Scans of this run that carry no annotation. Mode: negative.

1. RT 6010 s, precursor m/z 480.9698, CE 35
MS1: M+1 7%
168.9732  30
218.9589  19
230.9354  4
231.8987  2
281.0905  100
331.0260  50
434.4011  11
437.4246  3
462.6671  6
463.4503  3

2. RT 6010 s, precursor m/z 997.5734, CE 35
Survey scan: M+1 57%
342.1333  22
373.8664  22
393.4641  41
506.2043  35
510.4152  22
587.4696  18
682.5840  37
703.3900  48
756.9056  31
761.9542  16
775.1732  21
827.0552  17
835.8003  21
909.5588  30
919.5460  33
920.8361  16
923.5565  30
933.1372  41
937.3583  65
939.0839  50
950.6028  100
953.1846  14
960.4896  13
961.2476  23
965.4526  36
978.7534  99
979.5227  47
980.8073  77

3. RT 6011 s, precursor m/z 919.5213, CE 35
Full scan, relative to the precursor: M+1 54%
413.3936  6
431.4170  8
487.4674  11
505.3542  19
755.5501  7
773.5059  100

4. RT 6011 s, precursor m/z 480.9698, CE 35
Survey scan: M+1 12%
169.0052  41
219.0421  19
230.9349  6
281.1112  100
282.0633  4
331.0732  63
332.0440  2
397.1068  3
433.4200  3
435.8119  2
449.1476  6
462.4539  3
463.2675  3

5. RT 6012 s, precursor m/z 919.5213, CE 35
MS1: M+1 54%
413.3665  8
431.2894  12
432.4287  2
487.3847  10
488.4147  2
505.3480  19
506.4115  7
755.5715  6
756.5585  5
773.5087  100
774.5806  70

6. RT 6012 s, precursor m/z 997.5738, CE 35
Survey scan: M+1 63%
373.2370  28
463.7408  15
529.6289  7
553.4611  4
597.4407  7
666.6575  5
698.8040  14
705.3242  16
724.4897  14
743.4005  46
765.7383  11
797.3914  16
822.0674  12
850.4841  18
913.4395  5
932.9487  60
953.4006  38
958.6949  13
959.5656  12
975.5049  22
979.4987  78
980.7039  100

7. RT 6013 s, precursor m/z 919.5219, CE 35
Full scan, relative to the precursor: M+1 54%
413.3670  7
431.3085  8
487.4250  11
505.3719  18
755.5928  6
773.5829  100

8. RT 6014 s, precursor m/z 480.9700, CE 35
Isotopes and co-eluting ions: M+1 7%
169.0095  37
219.0204  26
231.1756  8
269.0114  2
281.0969  100
282.2071  4
294.2610  3
331.1079  66
332.1504  4
362.3217  3
423.5059  2
434.3578  12
435.3834  6
449.5146  5
462.5463  2
463.4707  7
464.7049  3

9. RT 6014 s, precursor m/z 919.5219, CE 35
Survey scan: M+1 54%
413.3901  8
431.3065  9
432.2919  2
487.3751  10
488.4839  3
505.3994  20
506.4070  4
755.5135  5
756.5773  2
773.5635  100
774.5310  42

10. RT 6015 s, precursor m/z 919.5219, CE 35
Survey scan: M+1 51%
413.3190  7
431.4217  8
487.4574  8
505.3797  20
755.5691  6
773.5310  100

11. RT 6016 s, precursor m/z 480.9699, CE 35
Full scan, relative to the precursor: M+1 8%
169.0319  31
219.0629  18
231.0658  11
281.0671  100
282.2384  3
331.1171  90
332.1040  3
393.4815  2
434.4744  22
435.1904  5
435.9351  4
442.1554  4
463.3975  2

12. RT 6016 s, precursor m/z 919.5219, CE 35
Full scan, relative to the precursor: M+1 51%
413.3128  6
414.3232  2
431.3963  8
432.3635  3
487.3760  12
488.3905  3
505.4179  22
506.4797  9
755.5121  5
756.5418  4
773.5669  100
774.5623  52

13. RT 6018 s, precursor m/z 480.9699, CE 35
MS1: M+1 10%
169.0338  38
219.0189  34
231.0381  3
281.0155  100
282.0992  5
331.0557  81
332.2246  3
409.0139  4
434.1809  11
435.2815  5
437.4465  3
445.2718  3
449.2718  3
463.0584  19

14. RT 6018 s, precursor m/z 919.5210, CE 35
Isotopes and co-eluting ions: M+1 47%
413.3405  5
431.4117  9
487.3978  11
505.4569  16
755.7230  5
773.5959  100

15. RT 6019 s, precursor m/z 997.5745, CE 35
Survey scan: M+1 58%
319.3048  24
352.8009  16
547.2791  16
549.3700  32
605.1024  22
615.8708  22
656.4773  17
668.9529  17
675.4780  31
683.2286  19
701.6885  16
721.4797  26
737.5859  22
741.4602  14
745.3478  34
754.9969  30
766.4298  16
784.1952  26
795.0254  64
825.6420  100
870.7761  38
921.6926  18
923.4984  37
933.0612  38
953.4484  32
979.0969  87
979.8583  26
980.6429  54

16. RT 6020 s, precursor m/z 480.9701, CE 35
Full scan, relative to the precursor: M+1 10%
168.9534  33
219.0292  19
231.0813  7
281.0873  100
331.0580  75
361.3035  2
434.3983  19
435.3333  3
436.3907  2
437.4501  3
444.4764  2
449.2741  4
451.5025  2
462.4593  7
463.4642  5

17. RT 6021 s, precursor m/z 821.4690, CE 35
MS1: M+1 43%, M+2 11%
261.1362  5
277.3351  9
279.1653  3
445.4124  3
479.3154  2
497.0321  2
677.4168  6
757.3340  11
774.7865  22
775.4532  100

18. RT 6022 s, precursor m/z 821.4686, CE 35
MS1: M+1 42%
261.1231  4
479.1998  2
497.3257  2
677.3983  6
757.3350  7
775.2723  100

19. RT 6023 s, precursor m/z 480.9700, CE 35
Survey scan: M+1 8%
168.9816  25
218.9510  23
231.0655  4
281.0291  100
281.9974  4
331.0569  52
419.4299  4
434.4377  19
436.5081  3
444.8756  2
449.2684  4
463.4326  8

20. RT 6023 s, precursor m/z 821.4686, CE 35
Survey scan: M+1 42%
261.2436  9
582.1589  4
677.4497  3
678.4958  2
757.3565  8
758.4971  4
775.3670  100
776.3382  44
786.6340  15
804.3696  6

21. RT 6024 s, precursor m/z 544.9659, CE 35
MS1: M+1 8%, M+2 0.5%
481.1015  100

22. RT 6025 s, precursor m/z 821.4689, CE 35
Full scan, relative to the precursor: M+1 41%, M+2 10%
261.1928  6
277.2177  8
445.4152  2
513.2125  4
515.2614  2
677.4180  4
757.2618  7
775.3192  100
802.4694  2
803.2187  2

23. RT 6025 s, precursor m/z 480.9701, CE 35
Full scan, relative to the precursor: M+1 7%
168.9957  33
219.0773  23
230.9476  8
281.0106  100
282.0129  4
331.1395  67
395.8709  3
435.7726  4
437.5192  3
449.3878  6
462.8955  6
463.5055  10

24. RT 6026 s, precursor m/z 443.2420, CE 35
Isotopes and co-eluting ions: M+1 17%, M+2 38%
144.9845  5
161.1949  3
177.0777  5
179.1001  3
203.1401  4
227.1325  5
262.2708  5
269.1702  4
293.2144  4
331.2363  3
335.2862  8
336.9763  6
355.2439  4
371.3811  5
383.3692  4
387.3803  100
388.2383  8
389.3785  27
391.2832  5
398.4920  4
399.3191  34
402.4554  3
407.3585  48
416.2807  5
424.7074  9
425.4573  24
428.0200  3
439.3118  4

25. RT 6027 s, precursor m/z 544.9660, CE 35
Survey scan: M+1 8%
481.0484  100
499.3646  3

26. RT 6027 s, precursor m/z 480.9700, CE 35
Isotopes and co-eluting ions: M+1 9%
168.9674  36
218.9102  28
230.8916  9
269.0788  3
281.0937  100
281.9728  3
331.0254  70
418.3713  3
434.3059  18
435.4143  7
436.5349  3
437.4879  7
449.4489  6
463.3890  12

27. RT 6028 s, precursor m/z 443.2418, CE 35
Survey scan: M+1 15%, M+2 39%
197.0727  5
219.2664  5
230.9205  6
251.2604  8
261.2861  5
281.3377  7
293.1868  6
298.9951  5
321.3409  5
339.4152  9
350.3235  5
353.3256  14
355.2627  5
359.1936  8
371.1134  7
382.1544  12
383.4133  8
387.3294  100
388.4262  7
389.4218  44
397.2342  5
398.2877  18
399.4590  27
407.3808  61
415.4432  16
424.1293  23
425.1834  57
425.8643  6

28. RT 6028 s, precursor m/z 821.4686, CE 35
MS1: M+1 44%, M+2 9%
261.2513  3
277.2164  18
509.4417  2
513.2157  10
515.1506  2
543.5685  4
677.5530  4
721.6188  4
745.5300  2
757.2805  5
775.2614  100
776.2089  3
802.5477  2
803.5774  3

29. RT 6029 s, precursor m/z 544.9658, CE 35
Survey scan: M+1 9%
481.0613  100
500.2305  6

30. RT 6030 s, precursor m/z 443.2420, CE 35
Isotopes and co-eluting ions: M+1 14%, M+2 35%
134.8275  3
144.9959  3
209.1754  4
219.2698  3
239.2139  5
271.3334  7
284.0148  4
314.8228  3
324.0087  3
335.3019  6
337.3150  13
343.4130  4
353.4055  9
355.2234  14
371.1347  13
383.1536  7
387.3575  100
388.2928  5
389.3857  31
397.1796  11
398.3734  14
399.3918  26
407.3829  30
409.3475  5
423.1402  4
424.4112  17
425.3622  37
428.3833  6

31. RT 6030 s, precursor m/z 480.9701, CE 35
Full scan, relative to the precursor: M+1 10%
169.0249  32
219.0666  25
229.0404  3
231.0840  3
267.8384  2
269.0988  2
281.0776  100
331.0447  68
407.3656  3
419.4253  2
434.4524  25
435.4312  8
437.4049  4
448.7822  3
449.3906  9
462.4296  5
463.3674  11
465.3612  3

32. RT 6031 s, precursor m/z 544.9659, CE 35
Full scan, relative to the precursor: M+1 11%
481.0605  100

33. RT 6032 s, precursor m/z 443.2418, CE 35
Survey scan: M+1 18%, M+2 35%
241.2201  4
257.2069  5
268.8208  4
277.3345  6
293.2014  12
323.7636  7
327.1632  10
335.3015  13
336.1660  7
337.1521  13
353.1793  26
354.2114  11
368.8451  11
371.7102  10
382.3984  5
384.1161  6
387.4145  100
389.3363  40
395.1582  5
398.3284  11
399.3033  23
405.2572  9
407.3612  77
415.4024  5
424.4630  24
425.4319  31
426.5097  5
437.2671  5

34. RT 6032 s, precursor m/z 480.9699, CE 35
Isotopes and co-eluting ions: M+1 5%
169.0299  41
181.0052  2
219.0503  32
228.0227  5
230.9635  9
269.0827  2
280.9964  100
281.9514  3
331.1074  79
413.4029  3
418.4487  2
434.3353  29
445.3796  9
449.3919  20
462.3122  19
463.4565  27
464.4702  3
465.4483  5

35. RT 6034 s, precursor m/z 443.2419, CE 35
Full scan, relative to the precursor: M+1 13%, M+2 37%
144.9902  17
151.0261  5
174.9630  5
207.0725  7
216.8339  4
233.2418  4
247.1499  5
253.3030  11
269.3333  19
271.1115  7
293.2234  5
327.2949  4
337.1816  16
339.4210  11
358.6631  6
369.4449  9
371.4093  28
380.4387  33
381.3199  15
387.4316  100
388.8512  8
397.8922  12
399.3442  22
407.2536  85
415.2573  7
424.3590  27
425.2317  62
437.4768  6

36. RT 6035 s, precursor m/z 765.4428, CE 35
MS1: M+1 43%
719.2957  100

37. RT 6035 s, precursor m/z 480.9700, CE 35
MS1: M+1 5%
168.9748  60
218.9869  21
231.1889  5
255.3146  3
268.9288  3
279.1036  3
280.9746  100
312.3103  3
331.1089  71
332.1389  5
369.0055  3
407.7986  3
412.0197  5
416.4575  3
419.5025  8
421.3728  3
434.4845  23
435.5114  12
436.4013  9
437.6536  7
444.2860  5
449.3752  16
460.1516  2
462.3123  16
463.5088  37
464.4793  6
465.3519  3
476.2695  4

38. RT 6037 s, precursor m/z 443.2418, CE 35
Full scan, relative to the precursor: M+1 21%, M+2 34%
144.9536  5
199.1751  6
212.7839  4
219.2661  7
285.2827  7
293.1668  6
311.6990  7
327.3354  18
329.3658  8
337.2513  7
353.2980  22
357.6547  6
369.3974  8
371.2275  12
380.4008  14
381.4093  11
385.1296  4
385.7868  7
387.3731  100
397.4464  14
398.3396  42
399.3172  24
406.6606  4
407.3323  48
415.2218  15
424.4303  34
425.2651  30
426.5218  6

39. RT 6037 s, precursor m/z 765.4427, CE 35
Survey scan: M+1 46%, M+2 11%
719.3926  100
747.4036  4

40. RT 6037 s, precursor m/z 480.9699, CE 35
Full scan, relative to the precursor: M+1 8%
168.9649  41
219.0542  23
231.0556  5
269.0946  3
281.0698  100
282.2901  2
297.1692  2
331.0778  61
345.1787  2
349.4287  3
392.4008  6
401.9529  4
406.3594  2
412.0098  4
419.4664  4
421.4556  3
434.4201  47
435.4489  18
436.5287  7
437.5208  9
444.3056  2
445.4977  2
449.3193  20
462.4355  14
463.3441  27
464.4353  5
465.3997  3
479.2321  5

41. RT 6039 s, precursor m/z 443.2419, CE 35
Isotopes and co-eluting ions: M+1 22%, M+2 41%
151.1999  7
213.1535  10
259.0567  10
275.3379  8
285.2088  9
311.2464  9
337.2387  9
339.1832  5
347.7047  7
353.2320  44
359.0150  5
374.0667  6
380.6737  13
382.3623  6
383.1580  6
385.2194  8
387.4215  100
398.1337  30
399.3886  46
401.4169  12
405.4284  5
406.3068  6
407.3069  59
413.1786  4
424.4683  41
425.4079  62
439.1034  13
440.7674  9

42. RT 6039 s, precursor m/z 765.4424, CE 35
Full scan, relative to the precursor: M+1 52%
719.3058  100

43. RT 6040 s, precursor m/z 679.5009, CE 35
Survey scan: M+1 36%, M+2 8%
228.2801  4
271.2615  100
387.4524  3
395.4476  4
396.3912  3
413.1519  2
427.4003  3
481.2448  4
509.5659  10
515.0693  3
555.6556  4
565.8720  4
577.2891  7
591.4053  4
599.1721  4
605.1301  6
605.7769  10
617.4966  4
619.6298  3
621.8235  6
625.4935  2
633.3056  18
635.2960  76
643.6383  10
644.4557  7
647.7487  2
660.6028  11
661.6711  24

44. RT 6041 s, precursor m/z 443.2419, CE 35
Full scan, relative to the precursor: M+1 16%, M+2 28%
154.9100  4
215.2450  5
239.2631  4
259.2838  8
269.2416  6
271.2708  17
293.2266  7
304.9946  4
335.3127  10
337.3397  4
339.2112  11
353.3892  21
355.3334  4
362.4287  10
371.1671  6
373.0343  4
384.7228  6
387.2977  100
388.4729  16
389.4483  31
396.3012  6
397.3647  17
398.2761  21
399.4692  59
407.4680  68
415.4563  8
424.4725  59
425.4008  53

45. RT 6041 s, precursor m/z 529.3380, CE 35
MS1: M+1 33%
193.0928  6
240.7655  2
275.3018  4
301.0378  6
333.0330  3
397.2031  4
414.2359  2
441.5099  2
475.4495  3
483.5828  4
485.4323  12
486.1562  4
487.4641  3
501.7119  2
508.0283  3
510.0630  3
511.2775  100
512.3089  36
513.3592  5
514.2806  3

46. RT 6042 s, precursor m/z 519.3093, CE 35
223.0238  4
265.1594  17
266.1691  2
463.3589  6
465.3765  7
475.4067  39
476.3613  14
501.4244  100
502.4545  36
503.4600  33
504.5119  15

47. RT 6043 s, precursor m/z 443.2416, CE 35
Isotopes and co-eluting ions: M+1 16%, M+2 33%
201.0492  5
223.1505  3
235.0009  4
237.0255  9
257.2703  4
269.3321  3
291.0223  6
293.1755  3
305.0493  3
311.2983  5
313.2899  6
323.0922  3
339.2866  8
351.1063  3
353.3595  15
354.9916  4
365.4276  4
380.3391  5
387.4358  100
398.3348  8
399.2920  14
405.4493  3
406.2389  14
407.3260  61
414.2697  3
424.2662  23
425.3755  26
437.2442  5

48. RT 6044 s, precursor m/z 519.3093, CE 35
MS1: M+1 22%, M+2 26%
265.1451  18
266.0359  5
463.4581  6
465.4650  7
475.4099  29
476.4546  16
477.4467  5
501.4330  100
502.4595  28
503.4550  37
504.4350  17

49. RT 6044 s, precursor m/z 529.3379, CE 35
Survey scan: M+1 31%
256.1189  2
274.9777  4
276.0095  4
339.0448  3
423.2673  3
430.3331  2
448.1496  4
450.0446  3
469.5208  5
475.3988  9
481.2363  8
483.3940  6
485.4103  22
494.2081  8
495.3765  7
499.3169  5
511.2790  100
512.3318  21
513.3536  12
514.4025  3

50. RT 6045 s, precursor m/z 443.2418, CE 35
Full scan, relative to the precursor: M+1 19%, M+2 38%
131.1017  9
188.9761  9
195.8101  10
219.0360  18
271.1911  7
273.9855  9
292.9956  10
301.1949  7
327.3430  8
337.3626  8
339.1610  12
353.3514  43
369.2858  6
371.2827  12
380.0146  7
384.3271  8
387.3953  100
389.1636  52
397.3124  13
398.3519  20
399.3727  56
400.1446  8
406.2419  8
407.4630  87
424.3525  56
425.3505  69
428.3539  7
437.0852  9

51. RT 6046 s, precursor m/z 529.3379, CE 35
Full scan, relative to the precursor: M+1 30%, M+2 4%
249.2971  2
314.7817  2
360.1660  4
395.2055  4
415.4426  4
416.6660  4
439.3622  4
441.2423  2
443.0657  5
445.0747  2
454.4639  2
461.2144  2
468.2319  2
475.2882  8
478.4122  5
480.2703  3
483.0699  5
483.6818  6
493.8928  2
509.0402  3
511.3593  100
512.4160  14
529.3387  2

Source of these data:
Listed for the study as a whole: Petroselinum crispum, blank sample
Acquired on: LTQ-FT (Thermo Fisher Scientific)
Run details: cultivar: Paramount; organism: Petroselinum crispum; tissue: shoot
Study: LC-MS analysis of parsley
